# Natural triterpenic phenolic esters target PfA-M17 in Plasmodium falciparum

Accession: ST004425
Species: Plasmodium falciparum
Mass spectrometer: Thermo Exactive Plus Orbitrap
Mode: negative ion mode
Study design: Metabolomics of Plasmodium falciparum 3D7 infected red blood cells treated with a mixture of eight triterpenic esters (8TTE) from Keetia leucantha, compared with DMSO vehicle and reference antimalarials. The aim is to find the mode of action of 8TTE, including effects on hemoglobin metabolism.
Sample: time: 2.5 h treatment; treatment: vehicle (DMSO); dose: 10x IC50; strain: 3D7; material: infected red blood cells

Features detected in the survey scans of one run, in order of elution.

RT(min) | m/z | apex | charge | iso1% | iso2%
19.32 | 403.258 | 4.2e5 | - | - | -
19.32 | 579.508 | 4.1e5 | - | - | -
19.32 | 398.272 | 3.8e5 | - | - | -
19.33 | 597.410 | 2.7e6 | 1 | 39 | -
19.33 | 256.227 | 8.8e5 | - | - | -
19.33 | 389.256 | 6.0e5 | - | - | -
19.33 | 291.170 | 5.4e5 | - | - | -
19.33 | 322.183 | 4.1e5 | - | - | -
19.33 | 646.441 | 3.9e5 | - | - | -
19.33 | 495.378 | 3.7e5 | - | - | -
19.34 | 483.378 | 8.9e5 | 1 | 37 | -
19.34 | 357.190 | 7.0e5 | - | - | -
19.34 | 528.352 | 4.6e5 | - | - | -
19.34 | 400.288 | 4.5e5 | - | - | -
19.35 | 328.248 | 1.4e6 | 1 | 23 | -
19.35 | 302.188 | 5.6e5 | - | - | -
19.35 | 411.248 | 4.7e5 | - | - | -
19.35 | 290.175 | 4.4e5 | - | - | -
19.35 | 556.467 | 4.0e5 | - | - | -
19.35 | 517.383 | 3.9e5 | - | - | -
19.35 | 594.518 | 3.7e5 | - | - | -
19.35 | 363.227 | 2.4e6 | 1 | 21 | -
19.35 | 339.300 | 2.1e6 | 1 | 23 | -
19.35 | 425.264 | 1.4e6 | 1 | 27 | -
19.35 | 498.389 | 1.1e6 | - | - | -
19.35 | 388.269 | 9.2e5 | - | - | -
19.35 | 350.280 | 8.6e5 | - | - | -
19.35 | 298.237 | 5.8e5 | - | - | -
19.35 | 523.409 | 5.7e5 | - | - | -
19.35 | 508.373 | 5.5e5 | - | - | -
19.35 | 386.217 | 4.9e5 | - | - | -
19.36 | 288.217 | 3.0e6 | 1 | 17 | -
19.36 | 369.274 | 2.2e6 | 1 | 24 | -
19.36 | 525.389 | 2.1e6 | 1 | 35 | -
19.36 | 327.228 | 2.1e6 | 1 | 19 | -
19.36 | 317.199 | 1.6e6 | 1 | 18 | 37
19.36 | 375.277 | 1.4e6 | 1 | 27 | 34
19.36 | 437.336 | 1.1e6 | 1 | 25 | -
19.36 | 322.201 | 9.8e5 | - | - | -
19.36 | 538.420 | 9.0e5 | - | - | -
